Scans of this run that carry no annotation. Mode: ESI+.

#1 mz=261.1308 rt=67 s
```
pk 261.1304 100
pk 149.0110 13
pk 159.0912 11
pk 132.0794 6
pk 144.0769 5
```

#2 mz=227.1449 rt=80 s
```
pk 110.0704 100
pk 156.0762 37
pk 86.0954 24
pk 83.0585 7
pk 111.0747 7
pk 95.0595 6
pk 93.0408 5
pk 149.0152 4
```

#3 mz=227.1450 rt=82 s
```
pk 110.0706 100
pk 86.0970 25
pk 156.0766 22
pk 83.0590 7
pk 87.0974 5
pk 95.0593 5
```

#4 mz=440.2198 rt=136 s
```
pk 120.0806 100
pk 172.0714 14
pk 121.0810 8
pk 177.1052 8
pk 229.0943 8
pk 112.0864 6
pk 130.0582 5
pk 269.1293 5
pk 385.1929 5
pk 197.1036 4
```

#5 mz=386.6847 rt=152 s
```
pk 227.1130 100
pk 136.0747 83
pk 244.1397 64
pk 379.2081 26
pk 165.0541 23
pk 228.1143 14
pk 209.1024 13
pk 157.0974 12
pk 185.0963 11
pk 123.0432 11
```

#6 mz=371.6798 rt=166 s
```
pk 110.0703 100
pk 235.0813 44
pk 252.1075 35
pk 86.0958 28
pk 104.0516 16
pk 365.1378 14
pk 207.0870 12
pk 190.0602 12
pk 280.1015 11
pk 365.1893 10
```

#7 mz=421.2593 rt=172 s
```
pk 136.0746 100
pk 181.0960 26
pk 242.1493 18
pk 243.1333 10
pk 129.1007 10
pk 130.0485 8
pk 197.1272 8
pk 147.0429 7
pk 137.0776 7
pk 132.1003 6
```

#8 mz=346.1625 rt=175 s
```
pk 120.0796 100
pk 209.1022 45
pk 110.0704 33
pk 181.1075 29
pk 192.0750 28
pk 166.0849 24
pk 166.0597 23
pk 136.0815 21
pk 233.1277 18
pk 121.0835 13
```

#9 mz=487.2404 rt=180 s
```
pk 136.0742 100
pk 129.1010 15
pk 181.0951 12
pk 292.1284 12
pk 137.0774 11
pk 147.0427 11
pk 407.1898 11
pk 226.1165 11
pk 390.1638 10
pk 119.0479 9
```

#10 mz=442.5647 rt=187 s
```
pk 206.1159 100
pk 205.1329 16
pk 207.1190 15
pk 277.1898 12
pk 107.0478 12
pk 130.0485 11
pk 110.0696 10
pk 129.1008 10
pk 294.2156 10
pk 276.2046 10
```

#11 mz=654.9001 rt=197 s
```
pk 330.2001 100
pk 169.1321 50
pk 199.1064 42
pk 427.2529 35
pk 197.1276 30
pk 233.1499 27
pk 431.2469 21
pk 383.2395 21
pk 654.8981 20
pk 171.1106 19
```

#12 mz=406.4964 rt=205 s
```
pk 120.0794 100
pk 129.1004 87
pk 84.0794 64
pk 136.0735 56
pk 86.0948 28
pk 166.0840 23
pk 159.0902 14
pk 130.1031 10
pk 132.1004 10
pk 268.1366 10
```

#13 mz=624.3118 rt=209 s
```
pk 622.0225 100
pk 540.0001 11
```

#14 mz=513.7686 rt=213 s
```
pk 136.0736 100
pk 156.0748 65
pk 217.1311 50
pk 155.0789 36
pk 337.2199 32
pk 235.1410 26
pk 423.2297 21
pk 365.2139 19
pk 366.2107 18
pk 183.1466 18
```

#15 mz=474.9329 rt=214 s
```
pk 120.0790 100
pk 130.0482 60
pk 129.1002 53
pk 147.0738 39
pk 136.0739 29
pk 183.1470 19
pk 244.1258 16
pk 84.0428 15
pk 86.0943 14
pk 226.1146 11
```

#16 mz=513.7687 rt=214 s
```
pk 136.0734 100
pk 156.0746 74
pk 217.1303 45
pk 155.0794 45
pk 337.2200 36
pk 235.1424 26
pk 423.2292 24
pk 365.2148 22
pk 183.1458 19
pk 120.0789 15
```

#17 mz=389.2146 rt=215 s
```
pk 159.0896 100
pk 170.0575 43
pk 130.0632 31
pk 132.0784 25
pk 158.0943 25
pk 213.0993 12
pk 160.0922 11
pk 230.1245 9
pk 86.0945 9
pk 185.1047 7
```

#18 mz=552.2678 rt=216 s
```
pk 136.0735 100
pk 299.1351 47
pk 327.1302 29
pk 183.1470 25
pk 182.0783 18
pk 211.1414 14
pk 293.1105 13
pk 268.1623 13
pk 351.1986 12
pk 300.1395 10
```

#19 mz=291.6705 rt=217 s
```
pk 120.0787 100
pk 253.1619 34
pk 112.0849 14
pk 185.1003 12
pk 259.1537 10
pk 121.0812 9
pk 254.1644 7
pk 86.0949 7
pk 103.0529 7
pk 166.0827 7
```

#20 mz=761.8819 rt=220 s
```
pk 344.1778 100
pk 326.1678 31
pk 345.1808 29
pk 588.2955 29
pk 213.0850 23
pk 227.0997 22
pk 129.0999 22
pk 217.1313 19
pk 589.2983 19
pk 381.2097 18
```

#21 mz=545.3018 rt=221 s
```
pk 159.0891 100
pk 315.1414 38
pk 204.1099 35
pk 170.0579 35
pk 298.1144 25
pk 187.0841 20
pk 160.0925 11
pk 215.1153 10
pk 130.0628 10
pk 287.1468 8
```

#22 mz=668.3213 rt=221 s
```
pk 358.1932 100
pk 227.0997 47
pk 199.1049 28
pk 359.1958 20
pk 283.1405 18
pk 243.1310 18
pk 136.0735 17
pk 120.0787 12
pk 261.1412 11
pk 228.1030 6
```

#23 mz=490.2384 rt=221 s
```
pk 120.0783 100
pk 86.0953 36
pk 129.1012 25
pk 110.0687 22
pk 233.1627 19
pk 136.0741 17
pk 150.0556 14
pk 166.0840 13
pk 133.0300 9
pk 253.0885 9
```

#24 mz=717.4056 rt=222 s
```
pk 346.1562 100
pk 285.1532 58
pk 717.4061 36
pk 261.1560 32
pk 86.0951 28
pk 284.1581 28
pk 249.1052 24
pk 586.3124 24
pk 353.2142 24
pk 473.2299 24
```

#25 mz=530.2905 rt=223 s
```
pk 229.1517 100
pk 155.0788 50
pk 127.0843 37
pk 230.1544 12
pk 120.0782 10
pk 70.0642 9
pk 284.1349 7
pk 156.0814 5
pk 302.1470 5
pk 217.1299 5
```

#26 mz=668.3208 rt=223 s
```
pk 358.1917 100
pk 227.1013 41
pk 199.1039 31
pk 120.0790 25
pk 243.1326 21
pk 359.1937 20
pk 136.0746 20
pk 283.1415 19
pk 456.2770 19
pk 86.0961 12
```

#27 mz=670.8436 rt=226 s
```
pk 217.1299 100
pk 136.0731 84
pk 235.1402 62
pk 245.1242 41
pk 470.2276 38
pk 539.7803 34
pk 417.7209 34
pk 263.1348 30
pk 540.2806 27
pk 502.2703 20
```

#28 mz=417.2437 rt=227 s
```
pk 159.0889 100
pk 258.1560 41
pk 170.0564 32
pk 187.0818 31
pk 241.1302 25
pk 186.1237 24
pk 132.0768 21
pk 130.0632 20
pk 120.0781 15
pk 144.0783 15
```

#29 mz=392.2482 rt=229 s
```
pk 120.0782 100
pk 233.1608 26
pk 86.0946 16
pk 121.0810 8
pk 245.1813 7
```

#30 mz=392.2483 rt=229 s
```
pk 120.0782 100
pk 86.0946 15
pk 233.1607 15
pk 121.0814 9
pk 245.1816 5
```

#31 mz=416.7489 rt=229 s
```
pk 120.0783 100
pk 86.0946 57
pk 129.0993 49
pk 177.0987 46
pk 271.1712 42
pk 171.1095 29
pk 157.0941 26
pk 287.1449 22
pk 228.1298 18
pk 72.0788 17
```

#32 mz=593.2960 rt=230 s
```
pk 120.0782 100
pk 207.1087 24
pk 166.0845 13
pk 217.1293 10
pk 242.1468 9
pk 243.1298 8
pk 235.1047 8
pk 121.0814 8
pk 101.0691 8
pk 245.1246 8
```

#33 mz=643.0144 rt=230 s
```
pk 136.0726 100
pk 249.1555 39
pk 351.1960 36
pk 155.0785 33
pk 159.0891 30
pk 129.0999 28
pk 130.0608 27
pk 268.1600 25
pk 86.0945 25
pk 171.1447 25
```

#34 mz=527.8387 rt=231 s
```
pk 129.0994 100
pk 233.1456 97
pk 199.1771 54
pk 86.0945 51
pk 132.0994 45
pk 400.2470 28
pk 169.1301 26
pk 468.3437 24
pk 84.0783 23
pk 187.1408 23
```

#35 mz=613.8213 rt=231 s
```
pk 201.1194 100
pk 173.1248 76
pk 520.2781 75
pk 300.1863 39
pk 156.0741 34
pk 337.2189 27
pk 521.2817 26
pk 365.2118 24
pk 217.1287 22
pk 366.2075 22
```

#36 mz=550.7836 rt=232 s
```
pk 230.1090 100
pk 337.2175 48
pk 155.0777 33
pk 136.0721 32
pk 365.2119 31
pk 217.1303 23
pk 183.1467 22
pk 252.1285 20
pk 213.0836 20
pk 245.1231 17
```

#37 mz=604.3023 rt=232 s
```
pk 110.0691 100
pk 136.0736 76
pk 171.1457 70
pk 182.0781 67
pk 269.1095 49
pk 252.1054 40
pk 237.1306 39
pk 199.1406 38
pk 165.0521 33
pk 166.0590 28
```

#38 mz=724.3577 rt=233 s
```
pk 233.1454 100
pk 326.1657 59
pk 169.1304 44
pk 197.1246 41
pk 542.7430 31
pk 475.2119 22
pk 543.2416 20
pk 215.1359 20
pk 570.2808 19
pk 551.7485 19
```

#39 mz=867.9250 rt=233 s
```
pk 650.2830 100
pk 651.2883 44
pk 217.1304 32
pk 786.4517 31
pk 159.0879 29
pk 319.1351 26
pk 332.1550 23
pk 245.1241 21
pk 867.9247 21
pk 406.1662 19
```

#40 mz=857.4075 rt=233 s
```
pk 527.2731 100
pk 528.2745 31
pk 430.2251 25
pk 323.1669 20
pk 226.1151 16
pk 205.1148 14
pk 120.0777 13
pk 674.3368 12
pk 526.2612 11
pk 410.1962 11
```

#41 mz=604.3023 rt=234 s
```
pk 110.0694 100
pk 136.0728 81
pk 182.0784 76
pk 171.1460 75
pk 237.1307 46
pk 252.1048 46
pk 165.0513 44
pk 199.1400 40
pk 269.1090 34
pk 166.0573 26
```

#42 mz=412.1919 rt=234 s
```
pk 120.0780 100
pk 159.0885 30
pk 361.1921 20
pk 130.0621 10
pk 157.0575 8
pk 132.0791 8
pk 344.1679 8
pk 175.1156 8
pk 121.0818 8
pk 103.0529 7
```

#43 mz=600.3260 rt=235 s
```
pk 110.0693 100
pk 171.1461 72
pk 136.0730 72
pk 182.0782 65
pk 199.1769 58
pk 165.0520 57
pk 199.1407 43
pk 237.1314 38
pk 166.0569 38
pk 252.1046 37
```

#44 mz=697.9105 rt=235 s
```
pk 228.1303 100
pk 211.1047 31
pk 117.1001 30
pk 229.1344 19
pk 341.2118 15
pk 120.0782 15
pk 270.1795 14
pk 72.0787 14
pk 200.1363 13
pk 86.0935 13
```

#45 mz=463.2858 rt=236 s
```
pk 120.0785 100
pk 191.1152 88
pk 219.1098 43
pk 245.1829 23
pk 86.0948 23
pk 192.1177 13
pk 233.1609 11
pk 121.0816 8
pk 220.1126 6
pk 261.1549 5
```

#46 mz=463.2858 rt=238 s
```
pk 120.0789 100
pk 191.1157 73
pk 86.0942 30
pk 219.1089 27
pk 126.0196 19
pk 245.1808 17
pk 192.1196 11
pk 121.0810 9
pk 233.1620 9
pk 337.2491 8
```

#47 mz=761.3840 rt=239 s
```
pk 392.1884 100
pk 323.1681 54
pk 485.2343 53
pk 673.3330 50
pk 410.1988 49
pk 640.3593 49
pk 380.1668 47
pk 269.1044 42
pk 682.3431 41
pk 747.8615 40
```

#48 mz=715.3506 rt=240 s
```
pk 136.0732 100
pk 545.2302 100
pk 442.1920 75
pk 262.0984 71
pk 399.1665 67
pk 233.1248 65
pk 147.0738 60
pk 261.1209 59
pk 256.1396 49
pk 130.0477 44
```

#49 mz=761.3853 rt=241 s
```
pk 392.1890 100
pk 323.1674 60
pk 485.2338 56
pk 269.1024 56
pk 673.3340 53
pk 295.1368 49
pk 640.3601 48
pk 410.1995 46
pk 380.1668 43
pk 747.8665 42
```

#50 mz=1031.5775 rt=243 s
```
pk 480.2714 100
pk 462.2607 36
pk 481.2737 29
pk 498.2819 15
pk 126.0193 14
pk 463.2625 11
pk 482.2719 8
pk 337.2476 8
pk 355.2600 8
pk 499.2840 4
```

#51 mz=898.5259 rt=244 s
```
pk 601.3251 100
pk 602.3281 36
pk 898.5264 17
pk 700.3926 7
pk 455.2584 7
pk 603.3304 6
pk 342.1764 6
pk 504.2737 5
pk 640.3588 4
pk 199.1407 4
```

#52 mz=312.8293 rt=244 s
```
pk 240.0982 100
pk 276.1348 90
pk 235.1064 64
pk 249.1038 42
pk 120.0775 39
pk 211.1072 34
pk 267.1276 34
pk 225.1144 33
pk 72.0791 32
pk 220.1125 30
```

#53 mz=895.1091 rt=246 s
```
pk 601.3289 100
pk 640.3612 88
pk 392.1898 63
pk 323.1685 40
pk 410.2006 36
pk 641.3631 30
pk 491.2574 28
pk 602.3318 22
pk 685.8186 20
pk 395.2252 20
```

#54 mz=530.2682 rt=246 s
```
pk 478.2583 100
pk 126.0206 36
pk 335.2343 28
pk 460.2477 23
pk 479.2602 22
pk 307.2394 21
pk 136.0739 18
pk 253.1928 12
pk 496.2677 12
pk 213.1606 11
```

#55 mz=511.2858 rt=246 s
```
pk 335.2340 100
pk 353.2442 43
pk 460.2480 42
pk 126.0204 34
pk 478.2575 33
pk 317.2230 30
pk 227.1403 27
pk 336.2384 17
pk 253.1565 16
pk 208.0620 12
```

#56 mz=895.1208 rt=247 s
```
pk 640.3696 100
pk 392.1949 70
pk 323.1733 48
pk 410.2054 44
pk 641.3716 33
pk 491.2647 30
pk 526.2744 27
pk 395.2306 26
pk 295.1422 21
pk 685.8270 19
```

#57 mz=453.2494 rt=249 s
```
pk 120.0823 100
pk 227.1060 62
pk 217.1368 60
pk 245.1316 44
pk 166.0885 42
pk 199.1110 38
pk 326.1781 16
pk 143.1207 15
pk 72.0819 13
pk 268.1699 12
```

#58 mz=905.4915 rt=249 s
```
pk 491.2576 100
pk 735.3831 69
pk 905.4908 41
pk 326.1763 38
pk 227.1059 33
pk 736.3855 32
pk 492.2607 28
pk 245.1323 16
pk 268.1696 15
pk 471.2301 15
```

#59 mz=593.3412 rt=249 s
```
pk 343.1707 100
pk 344.1765 46
pk 591.3269 19
pk 593.3420 12
pk 345.1802 8
pk 468.2556 8
pk 467.2473 7
pk 469.2634 6
pk 466.2419 5
```

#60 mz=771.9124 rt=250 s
```
pk 517.2841 100
pk 344.1859 80
pk 211.1475 36
pk 517.7822 36
pk 183.1523 32
pk 586.3671 29
pk 173.1307 23
pk 546.2258 23
pk 399.1746 22
pk 136.0766 20
```

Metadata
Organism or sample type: Mus musculus
Mass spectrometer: impact
Study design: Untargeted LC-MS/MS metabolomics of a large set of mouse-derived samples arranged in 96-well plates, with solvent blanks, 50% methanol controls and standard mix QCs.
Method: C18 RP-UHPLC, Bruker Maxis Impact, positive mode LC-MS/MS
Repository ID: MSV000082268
